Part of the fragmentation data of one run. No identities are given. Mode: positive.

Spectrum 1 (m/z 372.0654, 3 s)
Mass	rel. int.
66.9558	0.201
73.0475	0.414
91.0578	1.000
92.0573	0.149
92.0611	0.140
98.9845	0.325
174.9919	0.161
285.0093	0.266
286.0089	0.596
356.0701	0.118

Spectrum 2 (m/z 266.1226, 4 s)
Mass	rel. int.
142.9819	0.098
144.9977	0.027
156.9975	0.393
159.0132	0.039
185.0286	0.207
197.0287	0.248
199.0442	0.949
226.8786	0.023
241.0912	1.000
243.1068	0.236

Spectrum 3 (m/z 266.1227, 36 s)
Mass	rel. int.
142.9817	0.138
156.9976	0.428
159.0131	0.042
183.0131	0.020
185.0289	0.154
197.0289	0.223
199.0443	0.779
209.0995	0.020
241.0911	1.000
243.1068	0.219

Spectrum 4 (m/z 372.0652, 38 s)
Mass	rel. int.
66.9662	0.363
73.0473	0.375
91.0578	1.000
92.0573	0.260
98.9844	0.270
174.9922	0.139
250.9989	0.040
285.0092	0.346
286.0091	0.714
356.0693	0.128

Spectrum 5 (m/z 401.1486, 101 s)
Mass	rel. int.
68.0454	0.076
119.0108	0.018
127.0325	0.110
168.0767	0.025
185.0373	0.018
201.0564	0.031
202.0644	1.000
233.1783	0.020
370.9639	0.020
401.1485	0.401

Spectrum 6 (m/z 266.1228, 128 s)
Mass	rel. int.
66.9735	0.130
66.9754	0.236
142.9817	0.057
156.9975	0.385
159.0130	0.053
185.0286	0.140
197.0285	0.193
199.0442	0.727
241.0912	1.000
243.1073	0.134

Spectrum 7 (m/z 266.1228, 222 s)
Mass	rel. int.
91.0025	0.043
96.8931	0.046
142.9817	0.053
156.9974	0.536
185.0288	0.089
197.0289	0.242
199.0444	0.623
204.7567	0.043
241.0911	1.000
243.1068	0.243

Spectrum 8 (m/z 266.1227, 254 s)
Mass	rel. int.
142.9818	0.160
143.0366	0.071
151.1055	0.078
156.9976	0.383
161.9370	0.071
197.0289	0.367
199.0444	0.750
241.0910	1.000
242.8911	0.119
243.1068	0.418

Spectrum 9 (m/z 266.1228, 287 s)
Mass	rel. int.
116.9665	0.038
142.9817	0.105
144.9973	0.041
156.9974	0.454
185.0289	0.155
197.0286	0.182
199.0443	0.831
201.0603	0.033
241.0911	1.000
243.1068	0.250

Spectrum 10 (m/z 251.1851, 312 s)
Mass	rel. int.
59.0499	0.122
89.0602	0.025
98.9845	1.000
116.9949	0.045
117.0911	0.012
120.0809	0.119
174.9919	0.019
180.1019	0.011

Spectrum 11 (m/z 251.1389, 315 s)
Mass	rel. int.
59.0499	0.128
89.0602	0.022
98.9845	1.000
104.0709	0.018
116.9948	0.052
117.0912	0.012
120.0809	0.281
174.9919	0.020

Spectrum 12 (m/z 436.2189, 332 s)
Mass	rel. int.
130.0651	0.041
132.0807	0.024
144.0806	0.030
159.0916	1.000
187.0864	0.195
245.0918	0.920
256.1076	0.031
262.1183	0.276
280.1076	0.094
298.1182	0.089

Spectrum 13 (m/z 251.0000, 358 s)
Mass	rel. int.
57.0343	0.063
59.0499	0.933
89.0601	0.015
98.9845	1.000
99.0808	0.010
116.9950	0.043
117.0912	0.128
174.9920	0.030

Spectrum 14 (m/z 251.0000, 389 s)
Mass	rel. int.
57.0342	0.054
59.0498	1.000
98.9845	0.229
99.0807	0.015
117.0911	0.128

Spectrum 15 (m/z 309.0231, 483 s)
Mass	rel. int.
57.0343	0.074
59.0500	1.000
67.0043	0.039
80.9484	0.026
98.9845	0.387
116.9951	0.010
117.0912	0.158
137.0002	0.012
155.0104	0.698

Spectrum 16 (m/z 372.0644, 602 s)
Mass	rel. int.
73.0474	0.050
91.0578	0.114
92.0575	0.027
98.9845	1.000
116.9950	0.029
174.9920	0.614
250.9999	0.142
285.0092	0.028
286.0092	0.079
312.1599	0.084

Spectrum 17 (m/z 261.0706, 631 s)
Mass	rel. int.
57.0706	0.379
80.9483	0.043
81.0704	0.043
82.9455	0.094
111.0265	0.070
131.0855	0.022
145.1010	0.025
159.1168	0.024
205.0081	1.000
215.1432	0.023

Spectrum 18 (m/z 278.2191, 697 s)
Mass	rel. int.
81.0704	0.312
93.0703	0.357
119.0858	0.334
134.1044	0.311
148.1200	0.314
176.1149	0.354
194.1254	0.319
218.1983	0.351
260.2087	0.362
278.2197	1.000

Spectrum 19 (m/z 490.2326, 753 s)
Mass	rel. int.
95.0860	0.054
136.9400	0.246
161.9716	0.072
177.0327	0.221
179.9821	1.000
311.2574	0.406
318.3149	0.165
336.3255	0.113
447.1830	0.165
472.3186	0.045

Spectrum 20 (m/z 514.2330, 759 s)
Mass	rel. int.
121.1012	0.049
136.9400	0.266
161.9715	0.092
177.1639	0.045
179.9821	1.000
184.0734	0.054
317.1534	0.064
335.2557	0.102
453.1698	0.054
471.1841	0.133

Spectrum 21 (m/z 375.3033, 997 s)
Mass	rel. int.
80.9484	0.029
92.0169	0.049
134.0271	0.112
218.1211	0.029
232.1362	0.039
246.1519	0.033
260.1673	0.028
292.2993	0.060
294.3152	0.142
358.2769	1.000

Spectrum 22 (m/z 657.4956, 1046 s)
Mass	rel. int.
67.0136	0.034
113.0962	0.030
119.0856	0.048
148.1119	0.050
258.2213	0.024
259.2054	0.023
276.2317	0.381
402.3723	0.024
514.4611	1.000
532.4715	0.210

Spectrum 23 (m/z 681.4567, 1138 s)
Mass	rel. int.
67.0550	0.033
81.0704	0.037
95.0859	0.044
120.9663	0.273
155.0104	0.116
164.0083	0.322
211.0365	0.052
384.1906	0.044
540.4384	1.000
558.4488	0.035

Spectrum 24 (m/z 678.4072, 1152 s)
Mass	rel. int.
167.9796	0.370
184.0733	0.087
185.9901	0.209
299.1952	0.177
359.1586	0.334
413.2059	0.191
424.1831	0.283
478.2298	0.109
635.3646	0.153
678.4068	1.000

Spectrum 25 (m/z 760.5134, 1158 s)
Mass	rel. int.
81.0704	0.020
86.0968	0.015
95.0860	0.026
135.1170	0.016
184.0733	0.181
256.2628	0.033
262.2527	1.000
280.2630	0.020
500.4825	0.113
545.4554	0.019

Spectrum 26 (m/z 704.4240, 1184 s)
Mass	rel. int.
167.9796	0.511
184.0732	1.000
185.0764	0.256
185.9903	0.226
299.1958	0.155
385.1756	0.251
413.2054	0.202
450.1994	0.293
478.2304	0.158
704.4225	0.983

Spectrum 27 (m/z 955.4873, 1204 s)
Mass	rel. int.
81.0704	0.037
95.0860	0.033
97.0288	0.328
97.1016	0.036
121.1012	0.032
237.0099	0.702
329.0569	0.142
391.0127	0.240
409.0233	1.000
547.4714	0.078

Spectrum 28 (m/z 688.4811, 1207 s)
Mass	rel. int.
81.0704	0.024
95.0859	0.029
184.0731	0.029
292.2629	0.017
293.2663	0.019
310.2734	0.347
311.2766	0.362
312.2607	0.019
546.4882	0.074
547.4908	1.000

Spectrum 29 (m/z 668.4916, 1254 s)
Mass	rel. int.
76.0221	0.123
95.0860	0.056
122.0272	1.000
160.0426	0.137
237.2213	0.082
256.2633	0.060
312.2350	0.089
326.2685	0.412
330.2456	0.071
358.2406	0.905

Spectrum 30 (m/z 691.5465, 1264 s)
Mass	rel. int.
81.0704	0.038
83.0860	0.043
86.0969	0.046
95.0859	0.029
97.1016	0.029
121.1013	0.028
184.0732	1.000
185.0766	0.157
548.4736	0.031
550.4778	0.102

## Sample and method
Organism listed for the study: Bathymodiolus antarcticus|1684310
Acquired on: Q Exactive
Preparation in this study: Gill filament tissue extracts analysed by UPLC-MS/MS on a Q Exactive.
Material: gill filament
Project: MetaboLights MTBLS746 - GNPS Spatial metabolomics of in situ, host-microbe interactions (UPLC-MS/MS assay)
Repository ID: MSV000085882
